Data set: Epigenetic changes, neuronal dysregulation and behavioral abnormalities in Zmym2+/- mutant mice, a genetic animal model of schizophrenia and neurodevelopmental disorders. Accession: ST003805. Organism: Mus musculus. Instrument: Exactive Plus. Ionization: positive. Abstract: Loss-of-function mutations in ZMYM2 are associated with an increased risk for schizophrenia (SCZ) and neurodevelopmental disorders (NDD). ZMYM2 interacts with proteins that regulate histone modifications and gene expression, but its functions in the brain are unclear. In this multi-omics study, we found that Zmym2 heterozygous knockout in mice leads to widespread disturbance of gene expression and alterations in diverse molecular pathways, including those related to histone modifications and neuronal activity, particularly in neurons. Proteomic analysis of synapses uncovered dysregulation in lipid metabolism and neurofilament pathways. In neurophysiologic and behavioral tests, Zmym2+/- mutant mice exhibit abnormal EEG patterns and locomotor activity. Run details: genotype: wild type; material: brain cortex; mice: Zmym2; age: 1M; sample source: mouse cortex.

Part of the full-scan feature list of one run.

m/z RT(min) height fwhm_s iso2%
413.266 0.49 8.2e4 13 -
429.240 0.56 1.4e5 2 6
290.847 0.56 2.2e5 1 -
274.873 0.56 2.0e5 1 -
364.053 0.57 2.8e5 2 8
380.027 0.57 2.5e5 1 12
265.112 0.57 2.4e5 3 -
448.015 0.57 7.7e4 1 -
222.988 0.57 2.6e5 2 17
465.091 0.57 2.5e5 1 14
260.197 0.57 1.1e5 4 -
421.111 0.57 1.1e5 1 -
246.181 0.57 8.8e4 3 -
480.091 0.57 8.1e4 2 14
222.029 0.58 7.1e5 2 7
449.117 0.58 5.2e5 1 7
433.143 0.58 2.7e5 1 -
459.037 0.58 1.9e5 2 18
339.058 0.58 1.0e5 1 -
361.040 0.58 9.1e4 1 -
345.066 0.58 8.4e4 1 -
323.084 0.58 3.0e5 1 -
454.154 0.58 2.2e5 1 -
443.063 0.58 1.3e5 1 -
432.172 0.59 2.8e5 1 6
282.049 0.59 2.3e5 2 10
448.099 0.59 2.1e5 1 -
307.110 0.59 1.8e5 1 -
438.179 0.59 1.7e5 1 -
411.162 0.59 1.7e5 1 -
301.102 0.59 1.3e5 1 -
432.125 0.59 9.7e4 1 -
317.029 0.59 9.6e4 2 -
542.231 0.59 8.2e4 1 -
469.153 0.59 7.6e4 1 -
285.128 0.59 7.1e5 1 -
416.198 0.59 4.0e5 1 -
231.170 0.59 1.7e5 4 -
315.143 0.59 1.4e5 3 -
397.144 0.59 1.1e5 2 -
547.268 0.59 1.1e5 1 -
389.180 0.60 2.8e5 3 -
282.120 0.60 1.4e5 3 -
438.114 0.62 1.3e5 3 8
245.161 0.62 8.7e4 4 -
284.099 0.63 2.2e5 4 -
248.149 0.63 8.9e4 4 -
269.088 0.64 4.2e5 5 -
422.140 0.65 3.7e5 6 -
372.151 0.65 3.3e5 5 -
229.154 0.65 2.3e5 3 -
415.157 0.65 8.8e4 3 -
437.139 0.65 7.9e4 5 -
322.055 0.66 1.8e5 7 -
443.083 0.66 7.3e5 5 7
327.141 0.66 1.8e5 5 -
559.151 0.67 7.1e5 3 5
262.165 0.67 2.9e5 3 -
295.066 0.69 7.9e5 3 -
306.081 0.69 9.7e4 6 -
229.032 0.69 1.6e5 7 -
268.104 0.70 4.4e5 3 -
411.112 0.74 2.4e5 3 3
291.048 0.75 2.7e5 4 8
488.156 0.76 1.0e5 3 -
305.064 0.80 9.1e4 3 -
220.118 0.80 3.8e5 2 -
242.100 0.80 3.5e5 2 -
388.255 0.80 2.7e5 2 4
344.229 0.80 1.4e5 3 -
273.038 0.80 1.3e5 3 -
287.081 0.80 9.3e4 2 -
316.212 0.80 8.0e4 3 -
252.108 0.81 2.7e5 3 -
262.202 0.81 1.3e5 3 -
239.149 0.81 7.7e4 3 -
446.261 0.81 7.7e4 3 -
491.139 0.81 7.7e4 2 -
264.217 0.81 6.1e5 3 -
432.281 0.81 5.3e5 2 3
470.147 0.81 2.3e5 4 -
260.222 0.82 3.0e5 3 -
228.196 0.82 8.9e4 3 -
292.249 0.83 8.3e4 5 -
476.307 0.84 3.2e5 3 6
520.333 0.90 9.0e4 10 -
264.217 2.43 1.1e5 30 -
279.236 2.46 9.7e4 24 -
246.206 2.48 3.7e5 27 -
278.233 2.48 6.2e5 30 -
292.248 2.64 3.2e5 20 -
476.307 2.66 8.0e4 10 -
271.115 2.71 1.4e5 28 -
260.222 2.73 1.5e5 19 -
520.334 2.73 9.1e4 6 -
379.249 2.78 8.2e4 4 -
564.360 2.80 8.3e4 5 7
401.262 2.84 1.1e5 4 -
251.037 2.89 1.3e5 10 -
273.019 2.90 2.4e5 10 4
423.275 2.90 1.2e5 4 -
285.131 2.94 1.2e5 36 -
445.289 2.94 1.1e5 5 -
329.157 2.98 1.3e5 32 -
467.302 2.98 1.3e5 4 -
424.052 3.00 2.4e5 8 9
286.238 3.00 1.4e5 16 -
274.238 3.01 2.9e5 20 -
306.264 3.01 7.4e5 6 2
489.315 3.02 1.1e5 4 -
246.160 3.04 9.1e4 11 -
269.137 3.04 8.8e4 51 -
318.264 3.04 1.2e5 13 -
511.328 3.05 1.1e5 4 -
580.041 3.06 1.8e5 4 15
317.121 3.08 2.0e5 6 -
445.289 3.08 7.7e4 4 -
533.342 3.09 1.2e5 4 -
467.302 3.11 7.8e4 4 -
468.245 3.12 2.0e5 6 -
473.200 3.12 1.1e5 6 -
555.355 3.13 9.9e4 4 -
577.368 3.14 9.7e4 3 -
240.208 3.15 8.8e4 14 -
244.191 3.15 1.8e5 10 -
233.078 3.15 1.0e5 14 -
339.142 3.16 1.0e5 19 -
511.328 3.16 8.1e4 3 -
298.199 3.16 1.4e5 10 -
323.147 3.16 7.7e4 30 -
533.342 3.17 8.8e4 3 -
397.184 3.17 7.5e4 36 -
241.204 3.18 1.3e5 4 -
288.253 3.19 4.1e5 7 -
621.394 3.19 9.8e4 3 -
555.354 3.19 8.6e4 4 -
643.407 3.20 8.4e4 3 -
308.171 3.20 7.7e4 15 -
227.127 3.20 9.9e4 28 -
304.249 3.21 8.9e4 11 -
334.186 3.21 1.5e5 17 -
399.200 3.22 1.0e5 23 -
367.173 3.22 9.1e4 31 -
577.367 3.22 8.3e4 3 -
599.380 3.23 9.8e4 3 -
434.950 3.25 7.5e4 3 -
309.227 3.27 1.7e5 10 -
643.407 3.27 1.0e5 4 -
449.624 3.27 9.3e4 3 -
327.142 3.27 5.9e5 12 -
295.152 3.27 1.0e5 35 -
665.420 3.28 9.8e4 4 -
413.179 3.28 9.6e4 12 -
396.223 3.28 7.9e4 9 -
332.280 3.28 1.2e5 5 -
464.300 3.28 1.1e5 3 -
327.179 3.28 9.6e4 33 -
253.143 3.28 8.5e4 37 -
222.147 3.28 7.6e4 7 -
687.433 3.29 9.1e4 3 -
369.189 3.30 1.5e5 30 -
478.975 3.30 1.2e5 4 -
318.264 3.30 5.6e5 4 -
401.179 3.30 2.7e5 10 -
381.189 3.30 7.6e4 34 -
493.651 3.31 1.5e5 3 -
487.050 3.31 1.2e5 3 -
709.446 3.31 9.2e4 4 -
341.158 3.31 1.6e5 12 -
322.186 3.31 1.1e5 11 -
482.094 3.31 1.1e5 3 -
299.147 3.31 1.0e5 11 -
254.173 3.32 2.0e5 8 -
508.327 3.32 1.2e5 4 -
410.239 3.32 1.0e5 9 -
254.223 3.33 2.6e5 7 -
336.202 3.33 2.4e5 11 -
311.147 3.33 1.8e5 31 -
415.194 3.34 1.4e5 9 -
523.002 3.34 1.1e5 6 -
537.678 3.34 1.1e5 3 -
268.019 3.34 1.1e5 8 -
236.168 3.34 8.5e4 18 -
552.353 3.34 8.4e4 3 -
596.292 3.35 1.0e5 3 -
475.216 3.35 1.4e5 8 -
343.173 3.36 1.0e5 21 -
237.148 3.37 1.5e5 30 -
466.229 3.38 1.2e5 3 -
684.345 3.38 1.5e5 3 -
325.162 3.38 1.1e5 37 -
302.269 3.39 5.0e5 4 -
464.286 3.39 8.2e4 4 -
377.181 3.40 3.2e5 4 -
249.196 3.40 1.3e5 4 -
318.192 3.41 1.6e5 9 -
504.041 3.41 1.1e5 3 -
383.205 3.41 8.2e4 33 -
313.163 3.42 1.3e5 18 -
459.221 3.42 1.3e5 12 -
